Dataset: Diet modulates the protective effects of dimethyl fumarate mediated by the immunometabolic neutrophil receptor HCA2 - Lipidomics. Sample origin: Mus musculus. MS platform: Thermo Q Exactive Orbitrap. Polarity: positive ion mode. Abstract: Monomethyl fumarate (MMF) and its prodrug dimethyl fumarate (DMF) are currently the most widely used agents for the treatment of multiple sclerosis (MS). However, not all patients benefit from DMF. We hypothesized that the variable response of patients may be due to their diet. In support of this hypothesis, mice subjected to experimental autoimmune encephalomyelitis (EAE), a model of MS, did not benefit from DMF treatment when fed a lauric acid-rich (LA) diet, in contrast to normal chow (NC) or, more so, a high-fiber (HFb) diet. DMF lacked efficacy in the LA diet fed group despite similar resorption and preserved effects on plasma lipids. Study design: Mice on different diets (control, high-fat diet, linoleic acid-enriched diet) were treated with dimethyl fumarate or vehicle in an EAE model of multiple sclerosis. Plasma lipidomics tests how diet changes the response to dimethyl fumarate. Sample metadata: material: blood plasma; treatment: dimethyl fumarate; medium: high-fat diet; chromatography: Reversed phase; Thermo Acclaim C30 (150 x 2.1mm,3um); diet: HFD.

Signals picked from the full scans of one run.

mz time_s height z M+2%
716.427 72 4.2e7 - -
760.954 72 3.7e7 - -
694.415 72 3.5e7 - -
738.941 72 3.2e7 2 -
804.479 72 2.7e7 2 -
826.490 72 2.2e7 2 -
650.389 72 2.1e7 2 -
672.903 72 2.1e7 - -
783.469 72 1.8e7 - -
761.456 72 1.5e7 - -
628.376 72 1.5e7 2 -
848.505 72 1.3e7 - -
787.423 76 5.7e7 2 -
839.436 76 5.6e7 2 -
737.358 76 3.3e7 2 -
883.462 76 3.3e7 2 -
853.462 76 2.8e7 2 -
847.422 76 2.8e7 2 -
905.475 76 2.7e7 2 -
891.448 76 2.6e7 2 -
875.475 76 2.2e7 2 -
611.319 76 1.7e7 2 -
913.462 76 1.6e7 2 -
897.489 76 1.6e7 2 -
935.474 76 1.3e7 1 -
949.501 76 1.2e7 2 -
751.384 78 8.3e7 2 -
773.397 78 8.0e7 2 -
795.410 78 7.7e7 2 -
729.372 78 7.6e7 2 -
707.359 78 6.4e7 2 -
817.423 78 6.2e7 2 -
765.410 78 5.4e7 2 -
743.398 78 5.2e7 2 -
721.385 78 5.1e7 2 -
685.346 78 5.0e7 2 -
809.436 78 4.8e7 2 -
861.449 78 4.8e7 2 -
699.372 78 4.6e7 2 -
759.371 78 4.1e7 2 -
803.397 78 4.0e7 2 -
781.384 78 3.9e7 2 -
677.359 78 3.9e7 2 -
663.333 78 3.6e7 2 -
825.410 78 3.5e7 2 -
831.449 78 3.4e7 2 -
715.345 78 2.8e7 2 -
641.320 78 2.7e7 2 -
655.346 78 2.5e7 2 -
633.333 78 2.4e7 2 -
869.436 78 2.4e7 2 -
927.488 78 2.1e7 2 -
693.333 78 2.1e7 2 -
671.320 78 1.5e7 2 -
1215.622 78 1.2e7 1 -
919.502 78 1.2e7 2 -
619.306 78 1.1e7 2 -
1347.703 78 1.0e7 1 -
560.260 85 5.0e7 1 -
576.233 85 2.1e7 1 14
738.444 85 1.2e7 - -
760.458 85 1.1e7 - -
462.265 87 4.7e7 1 -
533.323 87 4.3e7 1 -
538.278 87 4.2e7 1 -
480.275 87 4.0e7 1 -
498.286 87 4.0e7 1 -
516.296 87 1.9e7 1 -
1031.585 87 1.6e7 1 -
427.264 93 1.4e7 - -
464.280 95 2.3e7 1 -
500.301 95 1.1e7 1 -
279.114 101 5.3e7 1 5
518.322 137 6.8e7 1 5
468.306 137 3.9e7 1 4
590.318 144 1.5e7 1 6
568.336 146 1.9e8 1 7
494.321 146 1.3e8 1 5
566.318 149 2.7e7 1 -
1111.664 149 2.2e7 1 18
1037.650 149 2.1e7 1 -
1013.651 149 2.1e7 1 -
512.332 149 1.3e7 1 -
1087.666 151 1.2e8 1 22
1085.648 151 2.8e7 1 -
1109.648 151 2.7e7 1 -
544.337 155 9.6e8 1 6
526.326 155 1.9e7 1 -
1063.667 157 2.1e8 1 24
520.337 160 1.9e9 1 5
1039.667 160 3.3e8 1 21
502.326 160 4.3e7 1 7
1078.625 160 1.1e7 - -
482.321 162 1.6e7 1 -
1580.980 162 1.1e7 1 62
1061.648 164 5.9e7 1 -
455.269 165 9.0e7 1 4
542.318 167 4.4e7 1 -
558.292 167 1.2e7 1 -
483.245 167 1.2e7 1 -
1037.646 170 1.9e7 1 -
1015.661 172 2.3e7 1 -
570.351 174 1.8e8 1 6
546.351 174 8.9e7 1 5
1065.680 174 4.0e7 1 -
518.318 174 3.6e7 1 -
1087.662 174 2.0e7 1 -
1041.680 174 1.8e7 1 -
1013.648 181 6.6e7 1 -
426.355 183 1.2e7 - -
496.337 186 2.4e9 1 4
991.667 186 6.2e8 1 16
478.326 186 7.1e7 1 5
1486.997 186 1.5e7 1 46
1508.978 189 2.3e7 1 39
496.375 189 1.5e7 1 -
1017.682 193 1.9e8 1 18
1024.725 193 3.8e7 1 25
572.367 193 2.1e7 1 -
529.396 195 2.2e8 1 6
1039.664 195 3.6e7 1 -
528.389 195 1.4e7 - -
522.352 197 1.1e9 1 5
1043.697 197 1.5e8 1 22
1050.741 197 4.5e7 1 18
504.341 197 3.0e7 1 -
1072.722 197 1.2e7 1 -
1065.679 200 5.1e7 1 22
485.261 200 1.1e7 1 -
544.334 203 4.7e7 1 5
540.362 203 1.9e7 1 -
548.367 209 4.3e7 1 6
914.591 209 1.3e7 2 -
659.765 209 1.1e7 3 -
645.089 209 1.1e7 3 -
870.565 212 2.1e7 2 -
892.578 212 1.9e7 2 -
630.414 212 1.3e7 3 -
615.738 212 1.1e7 3 -
482.357 214 3.7e7 1 4
848.552 214 2.1e7 2 -
510.352 217 7.7e7 1 5
826.539 217 1.8e7 2 -
532.334 217 1.3e7 1 4
804.526 217 1.3e7 2 -
616.173 220 2.8e7 1 9
508.373 223 2.1e7 1 4
524.368 239 2.8e9 1 5
1047.729 239 6.0e8 1 21
506.358 239 6.8e7 1 4
1593.071 239 4.5e7 1 44
1593.574 239 2.4e7 2 -
1331.391 239 1.8e7 2 -
1571.089 239 1.3e7 1 -
1069.711 242 1.4e8 1 20
1070.213 242 1.5e7 1 -
1073.744 242 1.5e7 1 22
524.400 242 1.2e7 - -
550.383 245 4.6e7 1 6
482.321 245 1.3e7 1 -
562.324 246 1.4e7 1 -
546.350 249 1.9e8 1 5
487.277 249 4.1e7 1 5
538.385 263 2.6e7 1 6
510.391 263 1.1e7 1 5
552.401 289 2.7e7 1 6
574.383 289 1.8e7 1 6
675.676 349 5.7e7 1 12
338.341 349 4.7e7 1 3
360.323 349 1.2e7 1 2
580.434 356 1.6e7 1 7
675.543 414 2.7e7 1 9
778.536 418 2.4e7 1 -
854.567 424 8.2e7 1 18
1372.791 424 1.8e7 1 32
876.549 424 1.6e7 1 17
804.551 426 1.0e8 1 15
826.533 426 2.0e7 1 -
701.557 430 1.2e8 1 11
723.539 430 3.8e7 1 11
754.536 435 1.0e8 1 12
776.518 435 1.9e7 1 -
830.567 445 5.0e8 1 16
780.551 445 4.8e8 1 14
852.548 445 6.8e7 1 -
802.533 445 6.0e7 1 -
608.463 445 2.8e7 1 6
730.536 447 2.2e8 1 12
752.518 450 3.0e7 1 -
778.533 456 8.5e7 1 -
1534.077 456 1.5e7 1 98
756.552 459 9.9e8 1 12
689.557 459 5.0e7 1 10
1512.095 459 2.2e7 1 45
792.551 459 1.8e7 1 15
806.567 462 1.9e9 1 15
828.548 462 9.4e7 1 -
1612.126 462 8.3e7 1 50
1562.111 462 7.7e7 1 -
1584.092 462 2.8e7 1 -
